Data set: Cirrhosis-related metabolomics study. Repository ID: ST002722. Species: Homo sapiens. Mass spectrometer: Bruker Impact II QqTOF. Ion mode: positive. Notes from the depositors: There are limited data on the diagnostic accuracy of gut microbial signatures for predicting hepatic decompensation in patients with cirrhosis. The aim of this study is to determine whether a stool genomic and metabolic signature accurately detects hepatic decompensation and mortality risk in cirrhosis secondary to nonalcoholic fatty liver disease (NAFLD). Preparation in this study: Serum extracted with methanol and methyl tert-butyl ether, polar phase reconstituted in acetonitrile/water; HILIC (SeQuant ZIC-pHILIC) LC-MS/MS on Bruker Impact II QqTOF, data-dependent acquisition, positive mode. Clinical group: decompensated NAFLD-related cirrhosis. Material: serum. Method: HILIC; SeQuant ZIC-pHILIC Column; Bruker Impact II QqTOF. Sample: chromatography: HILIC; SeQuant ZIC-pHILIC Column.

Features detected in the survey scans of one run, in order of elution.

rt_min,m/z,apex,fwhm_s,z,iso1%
3.45,79.021,2.3e3,12,-,-
3.45,745.318,1.2e3,114,-,-
3.45,710.097,1.1e3,38,-,-
3.45,736.316,1.1e3,82,-,-
3.45,710.893,8.2e2,32,-,-
3.45,828.832,7.5e2,35,-,-
3.45,785.787,6.6e2,27,-,-
3.50,169.035,1.8e3,29,-,-
3.50,692.885,1.2e3,74,-,-
3.50,767.278,1.1e3,53,-,-
3.50,843.088,1.0e3,38,2,108
3.50,724.000,9.6e2,35,-,-
3.50,689.884,9.4e2,32,-,-
3.50,699.086,9.3e2,44,-,-
3.50,832.328,7.9e2,17,-,-
3.50,683.884,6.7e2,35,-,-
3.55,178.088,3.1e3,20,-,-
3.55,713.497,1.3e3,74,-,-
3.55,748.326,1.3e3,100,-,-
3.55,284.060,1.2e3,17,-,-
3.55,817.561,1.2e3,23,-,-
3.55,710.297,1.1e3,65,-,-
3.55,698.881,9.9e2,15,-,-
3.55,807.057,9.3e2,79,-,-
3.55,687.281,8.3e2,41,-,-
3.55,793.044,8.0e2,23,-,-
3.55,865.102,6.9e2,23,-,-
3.59,188.129,2.9e3,38,-,-
3.59,597.286,1.8e3,59,-,-
3.59,762.931,1.5e3,106,-,-
3.59,262.040,1.2e3,20,-,-
3.59,701.690,1.0e3,71,-,-
3.59,774.340,1.0e3,29,-,-
3.59,721.505,1.0e3,74,-,-
3.59,633.253,9.8e2,23,-,-
3.59,731.009,9.4e2,20,-,-
3.59,897.622,9.3e2,76,-,-
3.59,127.075,9.0e2,23,-,-
3.59,824.824,8.0e2,35,2,104
3.64,86.060,1.8e3,20,-,-
3.64,727.710,1.5e3,103,-,-
3.64,156.102,1.4e3,15,-,-
3.64,125.071,1.4e3,41,-,-
3.64,742.715,1.3e3,82,-,-
3.64,675.470,1.3e3,65,-,-
3.64,687.477,1.2e3,138,-,-
3.64,753.730,1.1e3,53,-,-
3.64,764.342,1.0e3,23,-,-
3.64,663.459,9.6e2,29,-,-
3.64,757.129,9.4e2,71,-,-
3.64,696.090,8.5e2,23,-,-
3.64,698.693,8.3e2,85,-,-
3.64,782.947,8.2e2,50,-,-
3.64,806.958,8.1e2,35,-,-
3.64,432.238,6.6e2,26,-,-
3.69,167.074,1.7e3,18,-,-
3.69,176.093,1.7e3,29,-,-
3.69,800.558,1.2e3,59,-,-
3.69,750.927,1.1e3,29,-,-
3.69,738.508,1.0e3,65,-,-
3.69,730.710,9.8e2,112,-,-
3.69,890.619,9.5e2,18,2,72
3.69,699.487,8.5e2,59,-,-
3.69,876.109,7.7e2,38,-,-
3.74,135.047,2.6e3,15,-,-
3.74,153.091,2.6e3,62,-,-
3.74,159.065,2.5e3,29,-,-
3.74,763.130,1.2e3,85,-,-
3.74,727.907,1.1e3,100,-,-
3.74,692.487,1.1e3,59,-,-
3.74,804.156,9.4e2,21,-,-
3.74,765.346,8.8e2,32,-,-
3.74,814.809,8.0e2,65,-,-
3.74,865.355,7.9e2,24,-,-
3.74,838.575,7.8e2,18,-,-
3.79,111.055,2.9e3,35,-,-
3.79,730.912,1.4e3,35,-,-
3.79,736.913,1.3e3,74,-,-
3.79,812.562,1.1e3,59,1,74
3.79,807.155,1.1e3,23,-,-
3.79,415.213,1.1e3,12,-,-
3.79,742.121,1.0e3,88,-,-
3.79,695.886,9.6e2,74,-,-
3.79,113.060,9.1e2,65,-,-
3.79,854.594,9.1e2,27,-,-
3.79,704.659,8.7e2,33,-,-
3.79,655.457,8.1e2,24,-,-
3.79,879.859,7.4e2,38,-,-
3.79,794.544,7.3e2,21,-,-
3.79,702.286,6.9e2,24,-,-
3.84,777.342,1.3e3,97,-,-
3.84,803.959,1.2e3,79,-,-
3.84,778.335,9.9e2,32,-,-
3.84,713.098,9.6e2,91,-,-
3.84,280.174,8.5e2,15,-,-
3.84,909.131,8.4e2,56,-,-
3.84,811.556,8.4e2,53,-,-
3.84,704.296,8.4e2,24,-,-
3.84,769.333,8.4e2,21,-,-
3.84,692.685,7.0e2,56,-,-
3.84,792.748,6.6e2,18,-,-
3.89,171.102,3.1e3,65,-,-
3.89,255.122,2.2e3,27,-,-
3.89,665.245,2.1e3,27,-,-
3.89,266.080,1.9e3,24,-,-
3.89,309.133,1.8e3,32,-,-
3.89,143.107,1.7e3,18,-,-
3.89,728.106,1.4e3,77,-,-
3.89,203.128,1.4e3,32,-,-
3.89,760.329,1.3e3,44,-,-
3.89,737.111,1.2e3,50,-,-
3.89,736.713,1.2e3,109,-,-
3.89,734.509,1.2e3,41,-,-
3.89,724.907,1.1e3,109,-,-
3.89,707.693,1.1e3,56,-,-
3.89,125.096,1.1e3,24,-,-
3.89,233.099,1.0e3,21,-,-
3.89,719.700,1.0e3,18,-,-
3.89,745.917,9.4e2,41,-,-
3.89,844.079,9.1e2,32,-,-
3.89,807.307,9.0e2,56,-,-
3.89,850.840,8.7e2,38,-,-
3.89,275.183,8.6e2,29,-,-
3.89,762.335,8.5e2,35,-,-
3.89,825.318,8.0e2,38,-,-
3.89,818.314,7.9e2,53,-,-
3.94,243.123,2.9e3,27,-,-
3.94,698.365,2.4e3,18,1,37
3.94,195.102,2.3e3,38,-,-
3.94,821.570,1.9e3,85,-,-
3.94,122.097,1.9e3,173,-,-
3.94,131.118,1.8e3,138,-,-
3.94,177.091,1.4e3,44,-,-
3.94,443.145,1.4e3,38,-,-
3.94,753.930,1.4e3,103,-,-
3.94,756.928,1.2e3,50,-,-
3.94,812.764,1.2e3,79,-,-
3.94,791.756,1.2e3,56,-,-
3.94,725.305,1.1e3,100,-,-
3.94,869.099,1.0e3,32,-,-
3.94,745.718,9.9e2,120,-,-
3.94,754.722,9.8e2,85,-,-
3.94,829.320,9.4e2,41,-,-
3.94,766.336,9.2e2,38,-,-
3.94,850.581,8.8e2,15,2,87
3.94,887.367,8.2e2,32,-,-
3.94,767.531,8.1e2,24,-,-
3.94,167.107,7.9e2,27,-,-
3.94,789.291,7.5e2,24,-,-
3.94,716.672,6.7e2,21,-,-
3.99,164.073,2.3e3,15,-,-
3.99,174.113,2.2e3,21,-,-
3.99,234.134,1.6e3,24,-,-
3.99,727.506,1.5e3,50,-,-
3.99,751.126,1.5e3,70,-,-
3.99,800.954,1.5e3,62,-,-
3.99,801.158,1.4e3,62,-,-
3.99,754.128,1.3e3,79,-,-
3.99,751.322,1.3e3,115,-,-
3.99,796.549,1.2e3,97,-,-
3.99,698.890,1.2e3,15,-,-
3.99,721.905,1.1e3,88,-,-
3.99,681.472,1.1e3,32,-,-
3.99,818.171,1.1e3,62,-,-
3.99,126.055,1.1e3,21,-,-
3.99,757.327,1.1e3,129,-,-
3.99,739.716,1.0e3,132,-,-
3.99,815.367,1.0e3,79,-,-
3.99,669.375,9.8e2,21,-,-
3.99,858.095,9.5e2,85,-,-
3.99,826.572,8.9e2,79,-,-
3.99,898.369,8.8e2,47,-,-
3.99,822.066,8.4e2,41,-,-
3.99,839.832,8.0e2,59,-,-
3.99,841.786,8.0e2,47,-,-
3.99,739.117,8.0e2,35,-,-
3.99,731.310,7.9e2,53,-,-
3.99,861.349,7.4e2,27,-,-
3.99,817.970,7.4e2,24,-,-
3.99,710.104,7.3e2,18,-,-
3.99,898.122,7.1e2,21,-,-
3.99,806.164,6.6e2,27,-,-
4.04,716.497,1.8e3,132,-,-
4.04,780.344,1.5e3,59,-,-
4.04,722.104,1.3e3,109,-,-
4.04,876.602,1.3e3,68,-,-
4.04,698.485,1.3e3,47,-,-
4.04,803.763,1.3e3,76,-,-
4.04,789.346,1.3e3,97,-,-
4.04,797.957,1.2e3,53,-,-
4.04,718.904,1.2e3,94,-,-
4.04,739.915,1.2e3,61,-,-
4.04,792.153,1.1e3,100,-,-
4.04,804.552,1.1e3,85,-,-
4.04,766.132,1.1e3,117,-,-
4.04,756.731,1.1e3,100,-,-
4.04,725.105,1.1e3,106,-,-
4.04,794.754,1.1e3,85,-,-
4.04,794.955,1.0e3,91,-,-
4.04,753.523,1.0e3,100,-,-
4.04,777.147,1.0e3,50,-,-
4.04,814.310,9.3e2,47,-,-
4.04,700.306,9.0e2,21,-,-
4.04,872.604,8.5e2,47,-,-
4.04,835.783,8.4e2,12,-,-
4.04,722.695,8.4e2,23,-,-
4.04,858.340,8.1e2,27,-,-
4.04,737.308,7.8e2,62,-,-
4.04,670.467,7.7e2,70,-,-
4.09,414.300,2.0e3,35,-,-
4.09,765.734,1.5e3,68,-,-
4.09,786.148,1.3e3,73,-,-
4.09,739.315,1.1e3,103,-,-
4.09,788.950,1.1e3,88,-,-
4.09,748.719,1.1e3,100,-,-
4.09,795.352,1.0e3,44,-,-
4.09,750.927,1.0e3,44,-,-
4.09,775.532,9.6e2,68,-,-
4.09,768.337,9.5e2,73,-,-
4.09,725.504,9.4e2,41,-,-
4.09,853.596,9.3e2,15,-,-
4.09,740.510,9.1e2,44,-,-
4.09,749.014,8.7e2,23,-,-
4.09,833.378,8.0e2,29,-,-
4.09,923.635,8.0e2,53,-,-
4.09,548.309,7.6e2,18,-,-
4.09,120.045,7.2e2,18,-,-
4.14,748.124,1.3e3,62,-,-
4.14,783.347,1.2e3,94,-,-
4.14,759.734,1.2e3,59,-,-
4.14,865.593,1.1e3,120,-,-
4.14,868.601,1.1e3,76,-,-
4.14,798.356,1.1e3,26,-,-
4.14,868.847,1.1e3,44,-,-
4.14,751.722,1.1e3,76,-,-
4.14,777.740,1.0e3,91,-,-
4.14,781.539,1.0e3,79,-,-
4.14,780.143,9.9e2,91,-,-
4.14,809.365,9.1e2,53,-,-
4.14,782.535,9.1e2,47,-,-
4.14,734.309,9.0e2,41,-,-
4.14,106.065,8.5e2,32,-,-
4.14,890.614,8.0e2,29,-,-
4.14,920.133,7.9e2,14,-,-
4.14,883.863,7.2e2,27,-,-
4.14,746.512,7.0e2,23,-,-
4.14,960.408,6.9e2,23,-,-
4.14,880.356,6.7e2,21,-,-
4.19,490.286,1.3e3,17,-,-
4.19,772.532,1.3e3,65,-,-
4.19,762.733,1.2e3,88,-,-
4.19,734.112,1.2e3,53,-,-
4.19,801.354,1.2e3,56,-,-
4.19,742.919,1.2e3,70,-,-
4.19,832.981,1.1e3,35,-,-
4.19,844.583,1.1e3,70,-,-
4.19,728.107,1.0e3,32,-,-
4.19,814.566,9.8e2,56,-,-
4.19,786.743,8.8e2,47,-,-
4.19,839.576,8.7e2,62,-,-
4.19,827.177,8.6e2,29,-,-
4.19,742.314,8.4e2,35,-,-
4.19,908.634,8.1e2,41,-,-
4.19,714.333,7.8e2,29,-,-
4.19,696.280,7.5e2,47,-,-
4.19,772.334,7.4e2,44,-,-
4.19,861.840,6.7e2,26,-,-
4.23,916.655,2.0e3,18,1,51
4.23,774.541,1.7e3,32,-,-
4.23,829.576,1.6e3,106,-,-
4.23,446.259,1.5e3,26,-,-
4.23,478.107,1.4e3,38,-,-
4.23,766.329,1.4e3,53,-,-
4.23,769.133,1.3e3,76,-,-
4.23,763.330,1.3e3,103,-,-
4.23,804.156,1.3e3,15,-,-
4.23,582.367,1.3e3,23,-,-
4.23,792.349,1.3e3,100,-,-
4.23,791.954,1.2e3,23,-,-
4.23,759.930,1.2e3,135,-,-
4.23,843.578,1.1e3,38,-,-
4.23,526.265,9.9e2,12,-,-
4.23,865.343,9.4e2,20,-,-
4.23,829.775,9.4e2,41,-,-
4.23,905.626,8.9e2,29,-,-
4.23,887.608,7.3e2,18,-,-
4.23,979.593,7.3e2,12,-,-
4.28,109.076,2.2e3,20,-,-
4.28,708.142,2.2e3,35,-,-
4.28,768.739,1.7e3,23,-,-
4.28,927.404,1.5e3,29,-,-
4.28,771.538,1.5e3,32,-,-
4.28,800.554,1.3e3,29,1,65
4.28,879.609,1.2e3,112,-,-
4.28,797.554,1.1e3,53,-,-
4.28,777.940,1.0e3,82,-,-
4.28,824.377,1.0e3,56,-,-
4.28,788.750,9.5e2,56,-,-
4.28,678.473,9.4e2,29,-,-
4.28,797.955,9.1e2,41,-,-
4.28,774.143,8.9e2,53,-,-
4.28,826.975,8.2e2,59,-,-
4.28,792.745,7.6e2,29,-,-
4.28,693.284,6.8e2,17,-,-
4.33,206.139,2.1e3,15,-,-
4.33,733.912,1.2e3,106,-,-
4.33,789.148,1.2e3,85,-,-
4.33,765.934,1.1e3,97,-,-
4.33,938.165,1.1e3,12,-,-
4.33,778.525,1.1e3,50,-,-
4.33,760.130,1.1e3,100,-,-
4.33,840.578,9.0e2,29,-,-
4.33,909.379,9.0e2,12,-,-
4.33,782.557,8.4e2,29,-,-
4.33,894.366,7.7e2,44,-,-
4.33,901.876,7.5e2,17,-,-
4.33,883.602,7.4e2,26,-,-
4.33,724.500,7.1e2,20,-,-
4.33,823.773,6.9e2,29,-,-
4.33,818.967,6.7e2,32,-,-
4.33,836.069,6.3e2,18,-,-
4.33,891.617,6.0e2,21,-,-
4.33,746.113,5.7e2,41,-,-
4.38,237.133,1.5e3,21,-,-
4.38,757.124,1.5e3,79,-,-
4.38,768.934,1.4e3,150,-,-
4.38,739.517,1.4e3,115,-,-
4.38,771.936,1.3e3,85,-,-
4.38,812.361,1.3e3,41,-,-
4.38,731.317,1.3e3,21,-,-
4.38,800.761,1.2e3,88,-,-
4.38,774.939,1.2e3,44,-,-
4.38,774.335,1.1e3,23,-,-
4.38,710.160,1.1e3,73,-,-
4.38,806.762,1.1e3,26,-,-
4.38,783.147,1.0e3,88,-,-
4.38,716.295,1.0e3,62,-,-
4.38,778.135,9.9e2,44,-,-
4.38,698.487,9.8e2,23,-,-
4.38,812.167,9.3e2,29,-,-
4.38,905.626,8.9e2,29,-,-
4.38,743.115,8.7e2,44,-,-
4.38,798.350,8.5e2,70,-,-
4.38,716.697,8.5e2,50,-,-
4.38,672.466,8.0e2,35,-,-
4.38,838.982,7.7e2,47,-,-
4.38,725.494,7.6e2,18,-,-
4.38,839.180,6.9e2,18,-,-
4.38,786.944,6.6e2,23,-,-
4.38,741.504,5.9e2,23,-,-
4.38,844.078,5.8e2,18,-,-
4.43,184.061,3.1e3,50,-,-
4.43,132.047,3.0e3,18,-,-
4.43,402.232,2.2e3,26,-,-
4.43,809.764,1.5e3,62,-,-
4.43,108.046,1.3e3,18,-,-
4.43,982.637,1.3e3,50,1,67
4.43,703.574,1.1e3,26,-,-
4.43,157.097,1.1e3,21,-,-
4.43,815.764,1.0e3,62,-,-
4.43,894.612,1.0e3,100,-,-
4.43,810.560,8.5e2,29,-,-
4.43,759.566,7.1e2,32,-,-
4.48,245.096,2.8e3,18,-,-
4.48,602.381,2.7e3,12,-,-
4.48,993.396,2.5e3,26,1,63
4.48,771.737,1.4e3,88,-,-
4.48,188.073,1.0e3,26,-,-
4.48,728.304,8.9e2,70,-,-
4.48,721.506,8.5e2,23,-,-
4.48,815.164,7.4e2,23,-,-
4.53,523.360,2.3e3,38,-,-
4.53,613.282,2.0e3,26,-,-
4.53,165.066,1.6e3,12,-,-
4.53,740.112,1.3e3,82,-,-
4.53,754.523,1.0e3,41,-,-
4.53,804.168,6.9e2,20,-,-
4.53,781.143,6.7e2,29,-,-
4.53,836.386,6.4e2,23,-,-
4.58,544.341,2.6e3,38,1,35
4.58,267.123,1.9e3,70,-,-
4.58,206.083,1.0e3,38,-,-
4.58,795.357,9.8e2,35,-,-
4.58,195.077,9.2e2,20,-,-
4.58,714.166,6.7e2,41,-,-
4.62,358.207,2.2e3,23,-,-
4.62,125.071,1.5e3,59,-,-
4.62,171.102,1.3e3,47,-,-
4.62,494.325,1.2e3,35,-,-
4.62,162.066,9.0e2,26,-,-
4.62,302.159,8.1e2,17,-,-
4.62,115.075,7.9e2,38,-,-
4.62,498.290,7.8e2,17,-,-
4.62,832.778,6.8e2,29,-,-
4.62,841.584,6.5e2,23,-,-
4.62,195.102,5.0e2,20,-,-
4.67,157.087,1.2e3,50,-,-
4.67,149.024,1.1e3,44,-,-
4.67,681.477,1.0e3,41,-,-
4.67,800.751,8.6e2,23,-,-
